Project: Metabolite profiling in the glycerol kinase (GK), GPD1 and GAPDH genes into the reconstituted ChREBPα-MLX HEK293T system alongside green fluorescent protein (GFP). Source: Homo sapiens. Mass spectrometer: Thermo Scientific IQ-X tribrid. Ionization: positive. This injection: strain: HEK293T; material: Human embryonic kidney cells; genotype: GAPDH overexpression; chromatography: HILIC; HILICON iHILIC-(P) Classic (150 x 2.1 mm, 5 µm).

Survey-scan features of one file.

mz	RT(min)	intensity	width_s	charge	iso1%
158.913	9.70	6.6e4	11	-	-
288.067	9.70	6.2e4	9	-	-
329.039	9.70	5.0e4	6	-	-
441.982	9.70	4.7e4	8	-	-
323.070	9.70	3.6e4	6	-	-
444.033	9.72	4.0e5	9	1	11
590.091	9.72	2.1e5	9	1	20
112.051	9.72	1.0e5	13	-	-
212.086	9.72	4.0e4	12	-	-
258.110	9.75	1.7e5	28	1	10
306.077	9.75	1.6e5	14	-	-
228.113	9.75	8.8e4	77	-	-
100.112	9.78	3.6e5	20	1	6
259.093	9.78	3.4e5	8	1	9
250.082	9.80	5.4e4	22	-	-
315.059	9.80	4.7e4	6	-	-
262.140	9.80	4.1e4	9	-	-
89.071	9.80	3.7e4	59	-	-
144.048	9.83	5.6e5	14	1	5
156.077	9.83	1.8e5	16	-	-
290.146	9.83	1.4e5	8	-	-
266.056	9.83	6.5e4	23	-	-
131.118	9.83	5.7e4	16	-	-
301.044	9.85	1.4e5	8	-	-
618.451	9.85	1.3e5	11	-	-
309.166	9.85	1.1e5	11	1	13
399.145	9.85	8.7e4	11	-	-
265.129	9.85	6.5e4	16	-	-
285.070	9.85	5.5e4	8	-	-
140.082	9.85	5.3e4	16	-	-
265.125	9.85	5.3e4	13	-	-
242.654	9.85	5.1e4	9	-	-
617.950	9.88	6.6e5	9	-	-
307.084	9.88	6.3e5	8	2	24
706.084	9.88	6.3e5	9	-	-
706.228	9.88	6.1e5	9	1	3
618.075	9.88	5.8e5	9	-	-
617.825	9.88	5.0e5	9	2	50
618.201	9.88	4.8e5	9	-	-
705.941	9.88	4.6e5	9	1	6
